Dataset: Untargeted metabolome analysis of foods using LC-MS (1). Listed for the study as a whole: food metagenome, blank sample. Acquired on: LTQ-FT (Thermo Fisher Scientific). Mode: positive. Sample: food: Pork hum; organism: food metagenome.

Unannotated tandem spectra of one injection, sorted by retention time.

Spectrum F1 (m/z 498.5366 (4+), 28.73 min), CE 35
437.392   4; 465.945   5; 549.865   4; 583.048   51; 620.767   100; 621.749   3; 1884.201   3; 1910.198   3; 1926.790   4; 1960.670   3; 1966.554   3; 1982.603   4

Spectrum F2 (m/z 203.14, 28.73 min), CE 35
131.952   100; 157.074   62; 184.956   72

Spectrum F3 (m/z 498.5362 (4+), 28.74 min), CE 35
437.508   9; 465.647   6; 466.290   7; 549.818   5; 550.767   5; 583.035   59; 583.897   4; 620.773   100; 621.624   12; 1887.957   11; 1902.764   4; 1917.078   5; 1948.813   8; 1951.803   3; 1965.979   11; 1973.227   10; 1978.438   27; 1979.654   5; 1981.384   3; 1982.219   4; 1984.112   3; 1991.622   7; 1993.307   6

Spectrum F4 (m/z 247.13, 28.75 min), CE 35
132.050   4; 183.066   7; 201.049   26; 210.802   25; 212.082   9; 229.008   100

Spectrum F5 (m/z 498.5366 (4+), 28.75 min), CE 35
392.875   3; 437.462   17; 463.777   4; 465.798   19; 550.121   11; 572.515   3; 573.764   3; 583.024   88; 620.508   67; 621.111   100; 1809.574   4; 1884.722   44; 1888.342   6; 1933.592   8; 1941.583   23; 1942.741   27; 1947.443   4; 1952.754   13; 1954.783   6; 1961.937   3; 1964.695   13; 1975.170   8; 1976.116   21; 1977.569   4; 1982.779   42; 1985.472   18; 1986.438   4; 1987.207   6; 1988.111   9; 1988.944   13; 1994.076   7

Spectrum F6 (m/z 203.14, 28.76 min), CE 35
131.972   100; 156.980   62; 185.010   60

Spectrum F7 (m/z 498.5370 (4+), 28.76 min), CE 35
437.379   7; 465.728   10; 550.036   9; 582.915   37; 620.716   100; 1886.505   7; 1950.914   8; 1954.951   5; 1964.027   5; 1969.028   30; 1972.251   4; 1974.522   9; 1980.427   25; 1989.235   35

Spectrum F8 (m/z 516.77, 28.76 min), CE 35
419.116   9; 488.200   8; 492.387   100; 505.520   4

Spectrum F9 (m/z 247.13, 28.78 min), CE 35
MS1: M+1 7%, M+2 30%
132.047   5; 183.031   8; 187.120   3; 201.054   26; 210.844   26; 212.027   9; 228.964   100; 230.063   3

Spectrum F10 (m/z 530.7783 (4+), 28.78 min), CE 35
431.870   3; 464.564   4; 502.298   11; 506.681   100; 1991.487   34; 1992.622   8; 1995.368   12

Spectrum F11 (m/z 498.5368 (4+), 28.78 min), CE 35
437.468   7; 465.637   10; 549.945   7; 577.228   3; 582.967   54; 620.691   100; 1910.118   8; 1914.258   5; 1918.729   5; 1932.904   5; 1937.123   5; 1942.657   17; 1943.848   4; 1958.987   7; 1967.611   6; 1975.188   15; 1986.914   5

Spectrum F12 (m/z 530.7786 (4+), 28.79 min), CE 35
432.078   4; 470.707   4; 502.212   11; 506.646   100; 1790.922   3; 1838.542   5; 1857.888   7; 1909.460   4; 1939.024   12; 1957.089   8; 1984.430   9; 1987.887   14; 1988.633   4; 1990.882   37; 1993.852   28; 1995.063   6; 1999.853   30

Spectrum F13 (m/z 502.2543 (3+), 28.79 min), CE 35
431.555   3; 432.342   5; 433.550   3; 439.185   6; 439.976   4; 458.282   11; 458.966   4; 464.275   100; 468.061   3; 471.752   5; 477.530   14; 478.188   4; 490.777   8; 525.466   3; 589.593   7; 612.602   4; 647.192   6; 659.012   4; 715.550   4

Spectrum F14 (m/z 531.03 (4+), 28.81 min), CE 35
431.970   7; 502.001   5; 506.667   100; 712.552   4; 1962.356   7; 1990.285   6; 1994.131   9

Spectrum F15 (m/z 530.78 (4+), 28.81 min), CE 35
432.020   5; 464.612   4; 470.688   3; 502.105   8; 506.593   100; 511.118   5; 712.465   4; 1891.016   6; 1895.918   8; 1943.638   4; 1950.661   12; 1956.182   3; 1975.919   5; 1981.672   4; 1983.508   4

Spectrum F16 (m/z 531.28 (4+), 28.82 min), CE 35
432.021   3; 464.703   5; 502.257   5; 506.653   100; 507.565   3; 712.330   3; 1908.449   3; 1954.607   11; 1963.428   4; 1989.315   19; 1993.975   7

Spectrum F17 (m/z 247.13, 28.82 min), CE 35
132.031   3; 183.023   5; 201.048   28; 210.842   28; 212.064   8; 228.984   100

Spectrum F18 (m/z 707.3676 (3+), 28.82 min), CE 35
669.144   4; 675.166   100; 1906.422   4; 1929.302   5; 1945.169   5; 1948.037   3; 1988.902   3

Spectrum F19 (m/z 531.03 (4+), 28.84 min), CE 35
502.298   8; 506.670   100; 510.984   3; 1865.070   4; 1923.682   4; 1935.149   18; 1996.689   7

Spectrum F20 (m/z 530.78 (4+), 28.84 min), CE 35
432.054   6; 464.627   5; 502.173   8; 506.606   100; 712.463   4; 1950.685   6; 1965.765   8; 1975.973   7; 1983.605   8

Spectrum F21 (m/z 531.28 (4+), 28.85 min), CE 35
464.783   3; 502.040   4; 502.640   4; 506.689   100; 1929.872   4; 1951.560   6; 1975.862   3

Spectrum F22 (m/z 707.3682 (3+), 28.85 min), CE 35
675.095   100; 1883.384   4; 1924.837   4; 1939.514   8; 1952.902   7; 1954.877   5; 1956.488   25

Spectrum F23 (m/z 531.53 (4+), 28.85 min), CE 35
432.047   3; 464.877   5; 470.514   5; 502.367   11; 506.682   100; 1869.713   4; 1977.116   6

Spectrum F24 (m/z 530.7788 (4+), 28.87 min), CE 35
432.160   3; 502.165   8; 506.714   100; 1904.642   6; 1908.761   4; 1917.244   4; 1957.072   9

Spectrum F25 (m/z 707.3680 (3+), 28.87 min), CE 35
668.976   5; 675.234   100; 1929.467   10; 1965.215   4; 1990.563   11; 1992.620   10

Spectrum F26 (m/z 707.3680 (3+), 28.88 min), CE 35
669.093   7; 675.076   100; 1894.651   6; 1920.109   10; 1921.790   3; 1930.820   13; 1942.555   9; 1959.406   9; 1988.814   11; 1997.140   6; 1999.646   5

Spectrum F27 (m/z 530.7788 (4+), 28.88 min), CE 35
431.984   5; 464.772   4; 502.246   9; 506.676   100; 512.473   4; 712.459   3; 1937.363   3; 1938.576   6; 1946.132   3; 1968.510   5; 1998.614   3

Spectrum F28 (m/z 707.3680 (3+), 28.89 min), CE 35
669.257   6; 675.113   100; 675.973   8; 1981.466   4; 1987.165   4; 1993.125   33

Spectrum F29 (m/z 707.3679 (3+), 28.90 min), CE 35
656.173   6; 669.179   10; 669.845   4; 674.870   100; 675.492   89; 846.770   3; 1861.188   9; 1888.086   11; 1921.886   9; 1932.773   6; 1953.858   9; 1971.723   4; 1977.096   7; 1979.797   8; 1982.342   14; 1989.521   7; 1991.837   4; 1993.871   10; 1999.849   3

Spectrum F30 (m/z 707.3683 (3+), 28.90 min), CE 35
669.052   6; 675.111   100; 1899.872   5; 1916.627   4; 1931.261   10; 1941.618   7; 1943.099   3; 1946.346   10; 1950.609   20; 1953.496   5; 1957.783   28; 1964.808   13; 1971.099   9; 1982.968   3; 1996.535   3
